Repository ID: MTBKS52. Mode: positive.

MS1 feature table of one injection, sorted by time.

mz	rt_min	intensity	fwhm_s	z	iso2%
110.024	7.88	2.3e1	8	-	-
641.274	7.88	2.3e1	8	-	-
275.209	7.88	1.2e1	4	-	-
127.042	7.88	1.1e1	4	-	-
487.288	7.89	2.8e1	4	-	-
312.132	7.89	1.8e1	4	-	-
529.289	7.89	1.7e1	4	-	-
283.256	7.90	5.0e1	8	-	-
513.296	7.90	3.9e1	3	1	-
565.306	7.90	2.6e1	2	-	-
273.233	7.91	1.8e1	5	-	-
547.303	7.91	3.9e1	3	-	-
299.246	7.91	3.4e1	5	-	-
636.251	7.91	3.1e1	5	-	-
637.236	7.91	2.4e1	5	-	-
158.013	7.91	1.0e1	5	-	-
112.522	7.91	9.1e0	8	-	-
171.997	7.92	9.1e0	3	-	-
201.012	7.94	3.4e1	5	-	-
130.968	7.94	3.2e1	3	-	-
185.989	7.95	1.5e1	11	-	-
273.239	7.95	1.1e1	4	-	-
275.201	7.95	9.1e0	5	-	-
100.510	7.96	1.9e1	10	-	-
115.972	7.97	1.8e1	3	-	-
257.233	7.97	4.2e1	3	-	-
169.982	7.97	2.1e1	4	-	-
1222.582	7.97	1.0e1	5	-	-
128.958	7.98	4.5e1	24	-	-
155.007	7.98	3.0e1	12	-	-
680.286	7.98	2.1e1	8	-	-
139.993	7.99	1.3e1	4	-	-
299.242	8.00	2.5e1	4	-	-
114.976	8.01	1.2e1	8	-	-
156.988	8.01	8.1e0	4	-	-
130.972	8.02	3.7e1	6	-	-
487.294	8.02	1.4e1	5	-	-
565.315	8.03	1.1e1	4	-	-
201.016	8.07	2.9e1	5	-	-
110.022	8.07	2.4e1	14	-	-
607.311	8.07	2.0e1	5	-	-
143.959	8.07	1.1e1	5	-	-
283.255	8.08	2.1e1	3	-	-
111.523	8.08	1.5e1	14	-	-
117.965	8.08	9.2e0	6	-	-
182.992	8.09	3.5e1	8	-	-
112.961	8.09	8.1e0	2	-	-
130.969	8.10	3.5e1	7	-	-
102.092	8.10	1.8e1	4	-	-
184.988	8.10	1.3e1	7	-	-
128.955	8.12	4.9e1	14	-	-
186.966	8.12	3.2e1	11	-	-
130.011	8.13	1.1e1	4	-	-
201.015	8.14	3.3e1	4	-	-
126.963	8.14	9.3e0	3	-	-
100.509	8.15	2.0e1	4	-	-
145.939	8.16	1.1e1	5	-	-
111.524	8.16	9.1e0	4	-	-
155.003	8.17	3.4e1	14	-	-
303.884	8.19	9.1e0	6	-	-
112.521	8.19	8.1e0	8	-	-
102.093	8.20	2.0e1	4	-	-
111.986	8.20	1.7e1	21	-	-
143.965	8.21	1.4e1	10	-	-
186.963	8.22	3.8e1	8	-	-
184.989	8.22	1.7e1	4	-	-
114.972	8.22	9.1e0	8	-	-
201.015	8.25	3.3e1	21	-	-
111.520	8.25	1.7e1	8	-	-
110.021	8.26	2.8e1	31	-	-
171.997	8.27	1.4e1	4	-	-
112.958	8.27	1.1e1	4	-	-
182.995	8.28	2.8e1	6	-	-
228.200	8.30	2.6e1	5	-	-
111.988	8.30	2.2e1	6	-	-
128.958	8.31	5.1e1	3	-	-
112.020	8.31	4.4e1	49	-	-
115.965	8.31	1.4e1	2	-	-
142.968	8.32	9.1e0	5	-	-
149.957	8.32	8.1e0	5	-	-
128.955	8.35	3.9e1	9	-	-
185.982	8.35	1.6e1	5	-	-
169.984	8.37	1.6e1	5	-	-
100.509	8.38	1.5e1	3	-	-
497.326	8.38	1.3e1	3	-	-
201.015	8.39	3.3e1	21	-	-
130.973	8.40	3.7e1	10	-	-
141.000	8.40	9.1e0	7	-	-
139.995	8.41	2.0e1	6	-	-
102.093	8.44	2.0e1	5	-	-
182.987	8.45	3.3e1	3	-	-
186.966	8.48	4.1e1	16	-	-
117.962	8.49	8.1e0	5	-	-
169.984	8.50	1.5e1	5	-	-
102.097	8.51	2.2e1	5	-	-
497.324	8.51	1.7e1	6	-	-
130.014	8.51	8.1e0	8	-	-
114.973	8.52	8.8e0	5	-	-
128.958	8.54	4.4e1	15	-	-
100.512	8.54	1.7e1	3	-	-
182.989	8.58	2.7e1	5	-	-
139.968	8.58	1.2e1	5	-	-
155.009	8.59	3.5e1	9	-	-
497.314	8.61	1.5e1	8	-	-
111.524	8.63	1.2e1	8	-	-
182.994	8.64	2.5e1	2	-	-
171.999	8.65	1.0e1	3	-	-
113.070	8.65	8.1e0	5	-	-
111.521	8.66	1.2e1	8	-	-
265.109	8.66	1.2e1	6	-	-
185.991	8.68	1.4e1	6	-	-
111.988	8.68	2.1e1	5	-	-
159.968	8.69	1.5e1	5	-	-
128.956	8.74	4.7e1	10	-	-
100.012	8.74	9.1e0	4	-	-
158.005	8.75	1.1e1	3	-	-
112.522	8.77	1.0e1	4	-	-
1461.620	8.78	8.1e0	5	-	-
155.000	8.79	3.3e1	4	-	-
172.000	8.79	1.0e1	4	-	-
112.019	8.80	3.9e1	6	-	-
102.096	8.83	2.0e1	8	-	-
143.966	8.83	1.9e1	19	-	-
128.957	8.84	4.3e1	54	-	-
186.963	8.84	3.1e1	6	-	-
117.969	8.84	8.1e0	5	-	-
111.983	8.85	1.8e1	5	-	-
201.016	8.86	2.7e1	7	-	-
182.994	8.87	2.9e1	4	-	-
139.991	8.89	3.1e1	3	-	-
169.986	8.90	1.4e1	7	-	-
112.022	8.91	4.4e1	6	-	-
158.010	8.91	1.1e1	7	-	-
111.521	8.93	1.4e1	7	-	-
184.987	8.95	1.5e1	4	-	-
130.973	8.96	3.7e1	13	-	-
114.973	8.98	1.1e1	5	-	-
475.271	8.99	2.2e1	3	-	-
115.966	8.99	1.7e1	8	-	-
172.005	8.99	1.1e1	4	-	-
268.128	8.99	1.0e1	6	-	-
110.021	9.00	2.9e1	21	-	-
102.094	9.00	1.8e1	5	-	-
169.989	9.00	1.4e1	5	-	-
158.014	9.00	1.3e1	4	-	-
142.971	9.00	1.0e1	3	-	-
113.025	9.00	9.1e0	4	-	-
486.111	9.01	3.2e1	4	-	-
467.227	9.01	2.8e1	8	-	-
487.112	9.01	2.6e1	9	-	-
410.176	9.01	2.5e1	7	-	-
419.231	9.01	4.4e1	4	-	-
790.389	9.01	4.3e1	8	-	-
186.965	9.01	3.2e1	9	-	-
185.988	9.01	2.0e1	4	-	-
112.967	9.01	1.2e1	6	-	-
475.261	9.02	2.5e1	5	-	-
385.179	9.03	9.1e0	3	-	-
281.106	9.04	2.8e1	8	-	-
791.394	9.04	2.3e1	8	-	-
389.193	9.05	3.8e1	11	-	-
468.240	9.05	1.0e1	6	-	-
281.112	9.06	2.1e1	5	-	-
102.099	9.06	1.4e1	6	-	-
142.960	9.06	1.2e1	4	-	-
486.104	9.06	3.0e1	12	-	-
112.959	9.07	1.0e1	7	-	-
425.151	9.08	2.0e1	3	-	-
145.928	9.08	9.1e0	5	-	-
147.074	9.08	8.1e0	5	-	-
184.992	9.09	1.6e1	5	-	-
130.972	9.10	3.6e1	26	-	-
288.289	9.12	8.1e0	7	-	-
147.068	9.13	1.2e1	5	-	-
114.977	9.15	9.1e0	3	-	-
141.000	9.15	8.6e0	7	-	-
277.186	9.17	1.3e1	5	-	-
102.095	9.17	2.6e1	38	-	-
172.176	9.17	8.1e0	3	-	-
201.015	9.19	2.2e1	4	-	-
275.215	9.19	9.1e0	5	-	-
795.329	9.19	8.7e0	3	-	-
419.240	9.20	4.1e1	5	-	-
182.984	9.20	3.1e1	7	-	-
111.524	9.21	1.7e1	24	-	-
184.996	9.21	1.3e1	9	-	-
121.068	9.22	3.4e1	7	-	-
467.245	9.22	1.5e1	7	-	-
112.967	9.22	1.0e1	6	-	-
419.235	9.23	2.6e1	8	-	-
169.983	9.23	1.4e1	7	-	-
143.968	9.23	1.4e1	9	-	-
185.994	9.23	1.1e1	3	-	-
433.254	9.25	3.9e1	4	-	-
128.958	9.26	3.5e1	4	-	-
433.248	9.27	4.2e1	11	-	-
241.886	9.27	1.6e1	4	-	-
369.166	9.28	1.7e1	4	-	-
158.010	9.28	1.2e1	11	-	-
113.020	9.28	1.2e1	4	-	-
